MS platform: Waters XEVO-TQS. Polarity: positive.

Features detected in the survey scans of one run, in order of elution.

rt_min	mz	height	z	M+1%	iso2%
1.27	136.632	2.3e6	-	-	-
1.27	153.026	2.0e6	-	-	-
1.27	104.803	1.7e6	-	-	-
1.27	154.563	1.6e6	-	-	-
1.27	109.286	1.5e6	-	-	-
1.27	57.538	1.5e6	-	-	-
1.27	196.764	1.4e6	-	-	-
1.27	129.971	1.4e6	-	-	-
1.27	109.030	1.4e6	-	-	-
1.27	115.946	1.2e6	-	-	-
1.29	147.006	2.8e6	-	-	-
1.29	146.814	1.9e6	-	-	-
1.29	141.114	1.8e6	-	-	-
1.29	180.627	1.6e6	-	-	-
1.29	83.604	1.6e6	-	-	-
1.29	179.090	1.6e6	-	-	-
1.29	178.962	1.5e6	-	-	-
1.29	120.941	1.2e6	-	-	-
1.30	90.969	2.4e6	-	-	-
1.30	73.741	2.1e6	-	-	-
1.30	83.220	1.6e6	-	-	-
1.30	98.398	1.5e6	-	-	-
1.30	175.696	1.5e6	-	-	-
1.30	162.056	1.2e6	-	-	-
1.32	83.796	2.3e6	-	-	-
1.32	132.533	2.3e6	-	-	-
1.32	164.681	1.7e6	-	-	-
1.32	152.642	1.7e6	-	-	-
1.32	120.877	1.4e6	-	-	-
1.34	141.691	2.2e6	-	-	-
1.34	91.161	2.1e6	-	-	-
1.34	161.992	1.9e6	-	-	-
1.34	159.366	1.7e6	-	-	-
1.34	179.026	1.6e6	-	-	-
1.34	121.262	1.5e6	-	-	-
1.34	199.326	1.3e6	-	-	-
1.34	131.252	1.2e6	-	-	-
1.35	178.065	2.0e6	-	-	-
1.35	82.900	1.7e6	-	-	-
1.35	98.014	1.3e6	-	-	-
1.35	279.562	1.3e6	-	-	-
1.35	104.995	1.1e6	-	-	-
1.37	69.130	1.9e6	-	-	-
1.37	104.418	1.7e6	-	-	-
1.37	72.140	1.7e6	-	-	-
1.37	148.671	1.7e6	-	-	-
1.37	116.074	1.7e6	-	-	-
1.37	80.850	1.6e6	-	-	-
1.39	111.143	4.1e6	-	-	-
1.39	196.828	2.5e6	-	-	-
1.39	141.883	2.1e6	-	-	-
1.39	153.282	1.9e6	-	-	-
1.39	145.021	1.8e6	-	-	-
1.39	180.563	1.8e6	-	-	-
1.39	176.080	1.4e6	-	-	-
1.39	97.310	1.4e6	-	-	-
1.39	97.053	1.3e6	-	-	-
1.40	90.713	2.2e6	-	-	-
1.40	110.695	2.1e6	-	-	-
1.40	71.820	1.8e6	-	-	-
1.40	88.151	1.6e6	-	-	-
1.40	179.154	1.5e6	-	-	-
1.40	131.188	1.4e6	-	-	-
1.40	198.814	1.3e6	-	-	-
1.42	74.254	1.8e6	-	-	-
1.42	116.202	1.8e6	-	-	-
1.42	105.251	1.7e6	-	-	-
1.42	81.107	1.6e6	-	-	-
1.42	129.779	1.4e6	-	-	-
1.42	121.134	1.1e6	-	-	-
1.42	100.064	9.9e5	-	-	-
1.44	84.885	2.6e6	-	-	-
1.44	158.854	2.0e6	-	-	-
1.44	73.805	1.8e6	-	-	-
1.45	147.134	3.4e6	-	-	-
1.45	161.351	2.7e6	-	-	-
1.45	199.134	2.3e6	-	-	-
1.45	72.076	2.2e6	-	-	-
1.45	60.932	2.0e6	-	-	-
1.45	149.312	1.8e6	-	-	-
1.45	176.208	1.8e6	-	-	-
1.45	116.266	1.7e6	-	-	-
1.45	236.275	1.0e6	-	-	-
1.47	83.732	2.5e6	-	-	-
1.47	196.700	1.7e6	-	-	-
1.47	105.059	1.7e6	-	-	-
1.47	83.604	1.5e6	-	-	-
1.47	236.019	1.3e6	-	-	-
1.47	135.351	1.2e6	-	-	-
1.47	88.279	1.1e6	-	-	-
1.49	219.369	2.3e6	-	-	-
1.49	177.489	2.1e6	-	-	-
1.49	164.745	2.0e6	-	-	-
1.49	56.513	2.0e6	-	-	-
1.49	91.226	1.8e6	-	-	-
1.49	90.649	1.8e6	-	-	-
1.49	71.884	1.7e6	-	-	-
1.49	199.198	1.7e6	-	-	-
1.49	95.324	1.6e6	-	-	-
1.49	104.931	1.5e6	-	-	-
